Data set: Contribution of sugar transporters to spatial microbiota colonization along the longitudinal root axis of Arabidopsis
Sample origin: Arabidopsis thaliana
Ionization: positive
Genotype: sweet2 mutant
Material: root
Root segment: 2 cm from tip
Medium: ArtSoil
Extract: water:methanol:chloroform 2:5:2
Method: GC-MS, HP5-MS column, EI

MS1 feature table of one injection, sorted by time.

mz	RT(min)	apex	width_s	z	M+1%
136.9	8.76	2.9e3	2	-	-
164.9	8.76	1.7e3	2	-	-
228.0	8.77	1.6e3	1	-	-
83.0	8.78	2.2e3	2	-	-
265.0	8.78	1.9e3	2	1	29
211.1	8.78	5.7e3	1	1	24
68.0	8.78	2.4e3	2	-	-
236.0	8.78	1.7e3	2	-	-
183.0	8.79	1.5e4	1	-	-
341.0	8.80	5.2e3	1	1	33
429.0	8.80	2.5e3	2	-	-
231.0	8.82	5.4e3	1	1	21
180.0	8.83	1.2e4	1	1	19
136.1	8.83	6.2e3	2	1	16
106.0	8.83	4.0e3	2	-	-
129.0	8.85	1.8e3	2	-	-
173.0	8.86	1.7e3	1	-	-
132.0	8.86	3.1e3	2	-	-
117.0	8.87	1.2e4	1	1	17
218.1	8.87	9.3e3	2	-	-
219.1	8.87	8.2e3	2	-	-
146.1	8.87	4.5e3	2	-	-
232.1	8.87	2.4e3	1	-	-
220.0	8.87	2.4e3	1	-	-
211.0	8.87	1.6e3	2	1	18
100.0	8.87	4.2e3	2	-	-
142.1	8.91	8.6e3	2	-	-
143.0	8.91	1.9e3	2	-	-
341.0	8.92	3.8e3	2	-	-
341.9	8.92	1.7e3	1	-	-
429.1	8.93	2.0e3	2	-	-
156.1	8.93	2.8e3	2	-	-
203.0	9.00	2.2e3	1	-	-
112.0	9.00	1.1e4	1	-	-
117.0	9.00	1.0e4	2	-	-
162.0	9.00	7.0e3	1	-	-
118.0	9.00	3.4e3	2	-	-
145.0	9.00	2.3e3	3	-	-
199.0	9.00	2.3e3	3	-	-
163.0	9.00	1.8e3	1	-	-
212.0	9.00	1.6e3	2	-	-
256.0	9.01	8.1e3	1	1	17
132.0	9.01	4.8e3	2	-	-
68.0	9.01	2.5e3	1	-	-
84.0	9.01	2.2e3	2	-	-
201.0	9.01	1.7e3	2	-	-
86.0	9.02	7.8e3	2	-	-
276.1	9.02	4.8e3	1	1	29
101.0	9.02	1.7e3	3	-	-
100.0	9.02	5.4e3	2	-	-
250.1	9.02	2.4e3	1	-	-
177.0	9.02	2.1e3	1	-	-
249.1	9.03	5.1e3	2	-	-
172.0	9.03	1.3e4	1	-	-
133.0	9.03	8.6e3	2	-	-
173.0	9.03	7.2e3	1	-	-
218.1	9.03	3.4e3	1	-	-
61.0	9.03	2.5e3	2	-	-
115.0	9.03	2.0e3	3	-	-
113.0	9.03	1.6e3	2	-	-
129.0	9.04	7.1e3	2	-	-
116.0	9.04	4.4e3	2	-	-
262.1	9.04	2.3e3	1	1	24
143.0	9.04	1.7e3	4	-	-
183.0	9.04	3.6e3	2	-	-
156.1	9.05	2.7e3	2	-	-
109.0	9.05	1.6e3	2	-	-
217.1	9.05	2.0e3	2	-	-
66.0	9.05	3.0e3	89	-	-
98.0	9.08	1.7e3	2	-	-
155.0	9.09	1.6e3	2	-	-
207.0	9.09	1.0e4	2	1	20
311.0	9.09	3.6e3	2	-	-
191.0	9.09	3.3e3	2	-	-
266.9	9.09	2.9e3	2	-	-
250.9	9.09	2.7e3	2	-	-
413.0	9.09	2.4e3	1	1	35
192.9	9.09	2.1e3	2	-	-
162.9	9.09	1.9e3	2	-	-
248.9	9.10	2.1e3	2	-	-
240.0	9.10	2.8e3	2	1	18
116.0	9.11	5.2e3	2	-	-
101.0	9.11	2.0e3	3	-	-
144.0	9.11	1.6e3	2	-	-
115.0	9.11	2.3e3	2	-	-
281.0	9.11	1.9e3	3	-	-
71.0	9.14	2.7e3	1	-	-
131.0	9.14	1.1e4	2	-	-
113.0	9.14	3.1e3	2	-	-
203.0	9.14	2.0e3	2	-	-
83.1	9.14	1.8e3	2	-	-
185.0	9.14	1.8e3	2	-	-
85.1	9.14	1.7e3	2	-	-
254.1	9.14	3.3e3	2	-	-
180.0	9.15	6.3e3	2	1	18
136.0	9.15	2.1e3	2	-	-
261.0	9.17	1.7e3	1	1	24
129.0	9.19	2.7e3	2	-	-
196.1	9.20	1.9e3	2	-	-
341.0	9.21	2.8e3	2	1	35
183.0	9.22	3.6e3	2	-	-
115.0	9.25	2.6e3	2	-	-
281.0	9.25	2.3e3	2	-	-
179.0	9.26	1.9e3	2	-	-
129.0	9.26	2.2e3	2	-	-
100.0	9.27	5.2e3	2	-	-
116.0	9.27	3.5e3	3	-	-
202.0	9.27	3.0e3	2	-	-
186.0	9.27	2.7e3	1	1	20
144.0	9.27	1.7e3	1	-	-
227.1	9.27	1.4e4	1	1	17
103.0	9.28	8.6e3	2	-	-
133.0	9.28	6.7e3	2	-	-
102.0	9.28	5.2e3	2	-	-
307.0	9.28	4.8e3	1	1	24
217.0	9.28	2.3e3	1	-	-
205.1	9.29	7.3e3	1	1	21
175.0	9.29	2.0e3	1	-	-
117.0	9.29	6.6e3	2	-	-
101.0	9.29	3.5e3	3	-	-
183.0	9.29	1.9e3	2	-	-
119.0	9.29	1.8e3	2	-	-
341.0	9.30	8.1e3	2	1	36
429.1	9.30	3.7e3	1	-	-
324.9	9.30	1.9e3	1	-	-
430.0	9.30	2.3e3	1	-	-
222.0	9.30	2.0e3	2	-	-
100.0	9.32	2.9e3	4	-	-
174.0	9.32	4.5e3	2	-	-
86.0	9.32	3.3e3	2	-	-
227.0	9.32	2.3e3	1	1	22
285.1	9.33	7.9e3	1	1	22
241.1	9.35	1.2e4	2	1	23
256.1	9.35	6.6e3	1	-	-
255.1	9.35	6.3e3	1	-	-
99.0	9.35	5.0e3	2	-	-
113.0	9.35	3.6e3	1	-	-
257.0	9.35	2.1e3	1	-	-
114.9	9.37	2.6e3	1	-	-
143.0	9.37	4.4e3	2	-	-
341.0	9.39	3.3e3	1	-	-
117.0	9.42	2.8e3	4	-	-
103.0	9.42	4.4e3	2	-	-
191.0	9.42	1.8e3	4	-	-
91.0	9.44	2.5e3	3	-	-
193.0	9.44	1.7e3	2	-	-
129.0	9.45	2.0e3	2	-	-
281.0	9.45	1.3e4	2	1	30
355.1	9.45	1.1e4	2	1	35
267.0	9.45	1.0e4	2	-	-
443.2	9.45	9.8e3	1	1	44
268.0	9.45	3.3e3	1	-	-
445.2	9.45	3.1e3	1	1	28
269.0	9.45	2.6e3	1	1	21
217.1	9.46	4.2e3	1	1	19
225.1	9.48	1.9e3	2	-	-
341.0	9.49	1.7e3	1	-	-
132.0	9.51	1.5e4	2	-	-
171.1	9.51	3.4e3	2	-	-
61.0	9.51	2.4e3	2	-	-
119.0	9.51	2.2e3	2	-	-
105.0	9.51	2.2e3	2	-	-
101.0	9.51	1.9e3	2	-	-
141.0	9.51	1.9e3	2	-	-
67.1	9.51	7.8e3	2	-	-
187.1	9.51	2.9e3	2	-	-
143.0	9.51	2.6e3	2	-	-
159.0	9.51	2.5e3	1	1	21
185.1	9.51	2.5e3	2	-	-
93.0	9.51	1.7e3	3	-	-
172.1	9.51	1.6e3	2	-	-
70.1	9.51	1.5e4	1	-	-
82.1	9.51	1.2e4	2	-	-
81.1	9.51	7.9e3	2	-	-
157.1	9.51	7.7e3	2	1	19
86.1	9.51	4.7e3	2	-	-
153.1	9.52	2.4e3	1	-	-
240.0	9.53	1.6e3	1	-	-
241.0	9.55	5.6e3	2	1	24
256.0	9.55	1.6e3	2	1	27
151.0	9.59	1.8e3	2	-	-
174.1	9.60	6.0e3	2	-	-
119.0	9.60	2.8e3	2	-	-
193.0	9.60	1.8e3	2	-	-
132.0	9.60	8.6e3	2	-	-
72.1	9.60	6.0e3	2	-	-
115.0	9.60	5.6e3	2	-	-
217.1	9.60	5.1e3	2	-	-
172.1	9.60	3.7e3	2	-	-
163.1	9.60	3.6e3	2	-	-
70.0	9.60	2.8e3	2	-	-
118.0	9.60	2.7e3	2	-	-
158.0	9.60	2.7e3	1	-	-
88.0	9.60	2.7e3	1	-	-
89.0	9.60	2.7e3	1	-	-
208.0	9.60	2.3e3	3	-	-
175.0	9.60	1.7e3	2	-	-
84.0	9.60	1.6e3	2	-	-
216.1	9.60	1.5e4	1	-	-
117.0	9.60	1.1e4	1	-	-
114.1	9.60	9.3e3	1	-	-
131.0	9.60	9.1e3	2	-	-
101.0	9.60	9.1e3	1	-	-
103.0	9.60	8.2e3	2	-	-
190.0	9.60	7.3e3	1	-	-
191.0	9.60	4.5e3	2	1	23
102.0	9.60	4.1e3	1	-	-
146.0	9.60	3.7e3	2	-	-
144.0	9.60	3.0e3	1	-	-
135.0	9.60	2.9e3	2	-	-
86.0	9.60	2.5e3	2	-	-
85.0	9.60	2.1e3	2	-	-
202.0	9.60	2.1e3	1	-	-
87.0	9.60	1.9e3	2	-	-
129.0	9.60	1.7e3	2	-	-
173.1	9.61	3.0e3	1	-	-
159.0	9.61	1.9e3	2	-	-
185.0	9.61	1.9e3	2	-	-
221.0	9.64	1.3e4	2	1	26
230.1	9.64	2.0e3	1	-	-
444.1	9.64	1.8e3	2	-	-
267.9	9.64	1.6e3	1	-	-
281.0	9.65	6.7e3	2	1	28
267.0	9.65	4.8e3	2	-	-
355.0	9.65	4.7e3	2	-	-
443.2	9.65	3.5e3	2	-	-
356.0	9.65	2.1e3	1	-	-
255.0	9.65	2.2e3	2	1	29
129.0	9.66	2.1e3	2	-	-
243.0	9.71	1.9e3	2	-	-
100.0	9.72	2.2e3	2	-	-
215.0	9.72	1.7e3	2	-	-
202.0	9.72	2.9e3	2	-	-
116.0	9.76	1.6e3	2	-	-
247.0	9.76	2.2e3	2	1	25
101.0	9.76	1.6e3	2	-	-
93.0	9.79	2.1e3	2	-	-
95.0	9.79	2.4e3	2	-	-
136.0	9.79	2.3e3	2	1	18
121.0	9.79	1.7e3	2	-	-
240.1	9.80	3.8e3	2	1	24
221.1	9.81	1.3e4	2	1	26
281.0	9.81	6.0e3	2	-	-
443.1	9.81	3.0e3	2	1	41
282.0	9.81	2.1e3	2	-	-
267.0	9.81	3.6e3	2	1	31
234.1	9.82	4.1e3	1	1	26
355.1	9.82	3.8e3	2	1	35
233.1	9.82	3.3e3	1	-	-
116.0	9.82	2.5e3	2	-	-
117.1	9.82	1.5e4	2	1	16
306.1	9.82	7.2e3	2	1	32
245.0	9.82	1.7e3	1	1	23
71.0	9.82	1.6e3	2	-	-
143.0	9.82	4.3e3	2	-	-
133.0	9.82	3.1e3	3	-	-
145.1	9.83	1.2e4	2	-	-
111.1	9.83	5.2e3	2	-	-
146.1	9.83	2.5e3	2	-	-
219.1	9.83	2.3e3	1	-	-
303.1	9.83	2.0e3	1	1	29
275.1	9.83	2.0e3	1	1	30
130.0	9.90	1.4e4	2	-	-
131.0	9.90	1.2e4	2	-	-
133.0	9.90	1.1e4	2	-	-
320.1	9.90	9.8e3	2	1	32
132.0	9.90	7.5e3	2	-	-
102.1	9.90	5.8e3	2	-	-
204.0	9.90	5.8e3	1	-	-
294.1	9.90	5.5e3	1	1	16
72.1	9.90	4.9e3	2	-	-
114.0	9.90	4.6e3	2	-	-
191.0	9.90	4.4e3	2	1	22
115.0	9.90	3.7e3	2	-	-
146.1	9.90	3.1e3	2	-	-
159.0	9.90	2.5e3	2	-	-
160.0	9.90	2.3e3	2	-	-
188.0	9.90	1.9e3	2	-	-
293.1	9.90	1.4e4	1	-	-
203.1	9.90	1.3e4	1	-	-
202.1	9.90	1.1e4	1	-	-
230.1	9.90	4.7e3	2	-	-
103.0	9.90	4.3e3	2	-	-
86.0	9.90	3.4e3	2	-	-
84.0	9.90	3.0e3	2	-	-
186.0	9.90	2.9e3	2	-	-
174.1	9.90	2.5e3	2	-	-
217.1	9.90	2.4e3	2	-	-
231.0	9.90	2.1e3	1	-	-
205.0	9.90	2.1e3	2	-	-
116.0	9.90	2.1e3	2	-	-
216.0	9.90	1.9e3	2	-	-
172.0	9.90	3.0e3	2	-	-
99.1	9.90	2.5e3	2	-	-
158.0	9.90	2.0e3	2	-	-
71.1	9.91	7.2e3	2	-	-
85.0	9.91	5.3e3	2	-	-
87.0	9.91	5.0e3	2	-	-
70.0	9.91	2.2e3	2	-	-
98.0	9.91	1.8e3	2	-	-
89.0	9.91	3.8e3	2	-	-
83.0	9.91	3.4e3	2	-	-
157.0	9.91	3.2e3	2	-	-
97.1	9.91	3.0e3	2	-	-
173.0	9.91	2.1e3	2	-	-
113.0	9.91	1.9e3	2	-	-
96.0	9.91	1.7e3	2	-	-
228.1	9.91	6.6e3	2	1	19
171.0	9.91	2.5e3	4	-	-
154.0	9.91	2.2e3	2	-	-
142.0	9.93	3.4e3	2	-	-
268.0	9.93	1.8e3	2	1	26
174.0	9.95	3.0e3	1	-	-
242.0	9.95	3.1e3	1	1	23
228.0	9.96	1.7e3	2	-	-
96.0	9.97	1.8e3	3	-	-
181.0	9.98	3.1e3	2	1	22
153.0	9.98	2.4e3	2	-	-
126.0	9.98	2.4e3	58	-	-
238.0	9.98	2.2e3	2	-	-
337.1	9.99	4.2e3	2	1	28
156.1	9.99	2.9e3	2	-	-
114.0	9.99	1.6e3	1	-	-
283.1	9.99	7.4e3	2	1	29
149.0	9.99	8.6e3	2	1	14
158.0	9.99	6.9e3	2	-	-
129.0	9.99	3.4e3	2	-	-
205.0	9.99	2.4e3	2	-	-
187.1	9.99	2.0e3	1	-	-
323.0	9.99	1.6e3	2	-	-
355.1	9.99	1.3e4	2	1	36
267.0	9.99	1.2e4	1	1	28
261.1	9.99	9.8e3	1	1	24
191.0	9.99	4.6e3	2	-	-
97.0	9.99	3.4e3	2	-	-
233.1	9.99	2.7e3	1	-	-
186.0	9.99	2.6e3	1	-	-
204.0	9.99	2.5e3	1	-	-
116.0	9.99	2.3e3	2	-	-
445.1	9.99	2.2e3	2	1	43
203.0	9.99	2.2e3	1	-	-
159.0	9.99	1.9e3	2	-	-
443.2	10.00	7.0e3	2	1	40
133.0	10.00	3.6e3	2	-	-
339.0	10.00	1.8e3	2	-	-
254.1	10.00	3.8e3	2	-	-
239.1	10.00	4.9e3	2	1	28
146.1	10.01	3.4e3	4	-	-
305.0	10.01	1.6e3	2	1	34
114.1	10.03	8.0e3	2	-	-
71.0	10.03	1.6e3	6	-	-
72.1	10.03	1.0e4	2	-	-
143.1	10.03	5.4e3	2	-	-
128.1	10.03	5.3e3	2	-	-
111.1	10.03	5.1e3	2	-	-
103.0	10.03	4.0e3	2	-	-
95.0	10.03	2.6e3	2	-	-
145.1	10.04	1.3e4	2	-	-
219.1	10.04	2.6e3	2	-	-
117.0	10.04	3.2e3	4	-	-
303.1	10.04	2.2e3	2	1	32
115.0	10.04	1.9e3	3	-	-
185.1	10.04	1.7e3	2	-	-
213.0	10.04	1.8e3	3	-	-
100.0	10.05	2.0e3	2	-	-
243.0	10.05	2.1e3	1	-	-
181.0	10.05	2.3e3	2	-	-
156.0	10.06	1.6e3	2	-	-
139.0	10.06	3.1e3	2	-	-
337.1	10.06	1.8e3	2	1	30
224.0	10.06	1.7e3	2	1	25
283.1	10.06	1.7e3	2	1	30
154.0	10.07	3.0e3	2	-	-
102.0	10.07	2.4e3	2	-	-
220.1	10.07	1.1e4	2	1	24
275.1	10.07	2.1e3	2	-	-
97.0	10.08	2.2e3	2	-	-
83.0	10.08	2.0e3	2	-	-
125.0	10.08	1.8e3	2	-	-
129.1	10.08	6.7e3	2	-	-
143.0	10.08	5.4e3	2	-	-
159.0	10.08	4.1e3	2	-	-
141.0	10.08	3.9e3	2	-	-
256.0	10.11	2.1e3	1	-	-
115.0	10.13	1.7e3	5	-	-
143.1	10.14	3.2e3	2	-	-
97.0	10.14	2.1e3	2	-	-
141.0	10.14	1.8e3	2	-	-
159.1	10.14	1.7e3	1	-	-
219.1	10.14	5.8e3	2	-	-
129.0	10.14	2.0e3	2	-	-
88.0	10.14	1.7e3	2	-	-
103.0	10.14	7.8e3	2	-	-
220.0	10.14	1.7e3	2	-	-
229.1	10.15	3.0e3	1	1	20
114.1	10.17	5.5e3	2	-	-
72.0	10.17	3.7e3	2	-	-
299.0	10.20	1.8e3	3	1	31
140.0	10.21	1.7e3	2	-	-
185.1	10.21	1.7e3	2	-	-
